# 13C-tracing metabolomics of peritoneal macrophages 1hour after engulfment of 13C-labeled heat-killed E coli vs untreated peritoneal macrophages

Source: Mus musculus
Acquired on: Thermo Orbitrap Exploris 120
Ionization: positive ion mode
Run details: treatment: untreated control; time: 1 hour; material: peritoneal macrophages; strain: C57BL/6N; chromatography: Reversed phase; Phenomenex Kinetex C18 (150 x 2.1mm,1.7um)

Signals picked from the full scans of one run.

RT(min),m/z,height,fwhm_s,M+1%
4.00,110.024,1.9e5,2,-
4.00,110.009,7.4e4,4,-
4.00,187.958,5.8e4,5,-
4.01,171.993,6.3e5,5,-
4.02,304.892,2.0e5,15,-
4.02,77.999,7.6e5,2,-
4.02,115.964,5.4e5,7,-
4.02,227.983,1.9e5,14,-
4.02,199.975,5.7e4,4,-
4.03,158.003,9.4e5,3,-
4.03,171.993,6.8e5,1,-
4.03,167.013,6.1e5,2,-
4.03,294.863,1.1e5,16,-
4.03,119.029,1.1e5,5,-
4.03,201.008,1.1e5,16,-
4.04,118.528,1.0e6,4,-
4.04,176.972,6.8e5,6,-
4.04,154.994,6.6e4,4,-
4.04,182.990,5.7e4,5,-
4.04,82.537,1.2e6,2,-
4.04,98.016,7.3e4,2,-
4.05,181.996,1.3e5,2,-
4.06,158.003,8.7e5,1,-
4.06,68.993,4.8e5,2,-
4.06,217.998,1.4e5,17,-
4.07,82.537,1.2e6,2,-
4.07,100.510,8.7e5,5,-
4.07,77.999,4.8e5,2,-
4.07,167.013,5.3e5,4,-
4.07,99.515,5.8e4,2,-
4.07,113.071,5.8e4,1,-
4.08,148.977,2.9e5,7,-
4.08,131.534,2.9e5,4,-
4.08,186.956,1.1e6,9,-
4.08,158.003,8.3e5,4,-
4.09,199.988,1.1e6,20,6
4.10,171.993,8.0e5,2,-
4.10,94.546,1.2e5,5,-
4.10,190.993,1.0e5,23,-
4.11,167.013,4.5e5,6,-
4.11,303.884,6.9e4,11,-
4.11,159.969,6.7e5,2,-
4.12,82.537,1.2e6,2,-
4.12,158.003,7.4e5,43,-
4.13,171.993,8.0e5,18,5
4.13,82.022,8.7e4,9,-
4.13,100.510,7.3e5,2,-
4.14,181.996,8.0e4,2,-
4.15,159.969,6.4e5,4,-
4.15,68.994,2.3e5,7,-
4.18,156.991,2.7e5,2,-
4.19,94.546,1.1e5,6,-
4.22,202.078,1.1e6,4,-
4.23,115.964,2.5e5,16,-
4.24,94.546,9.3e4,19,-
4.24,94.547,6.1e4,7,-
4.26,159.969,4.2e5,2,-
4.27,112.520,9.3e4,4,-
4.27,82.022,5.8e4,2,-
4.30,202.078,1.1e6,7,-
4.31,159.969,3.8e5,6,-
4.37,90.009,1.7e5,13,-
4.43,83.038,1.4e5,7,-
4.44,99.531,5.9e5,32,-
4.47,82.537,1.3e6,11,-
4.47,102.034,1.2e6,19,-
4.55,99.513,1.3e6,2,-
4.59,83.038,1.2e5,7,-
4.62,81.521,1.3e6,2,-
4.62,100.510,5.2e5,12,-
4.63,202.078,1.1e6,19,-
4.67,81.521,1.2e6,1,-
4.69,81.521,1.3e6,3,-
4.73,182.985,6.4e5,5,-
4.75,82.537,1.2e6,2,-
4.75,81.521,1.2e6,2,-
4.76,82.537,1.2e6,1,-
4.78,83.038,1.2e5,4,-
4.78,81.521,1.2e6,2,-
4.79,99.512,1.2e6,2,-
4.79,82.537,1.2e6,5,-
4.79,202.078,1.1e6,4,-
4.79,186.956,6.3e5,4,-
4.80,99.512,1.2e6,1,-
4.80,202.078,1.1e6,2,-
4.82,99.512,1.3e6,6,-
4.82,81.521,1.2e6,3,-
4.82,110.522,7.8e4,5,-
4.83,83.038,1.2e5,5,-
4.84,186.956,6.3e5,7,-
4.87,82.537,1.2e6,4,1
4.88,82.022,6.0e4,4,-
4.88,81.521,1.2e6,2,-
4.88,91.028,2.4e5,5,-
4.89,70.013,6.2e5,33,-
4.90,79.018,1.0e6,29,-
4.91,83.038,1.1e5,2,-
4.96,90.009,7.4e4,5,-
4.96,110.522,5.7e4,3,-
4.97,81.521,1.2e6,5,-
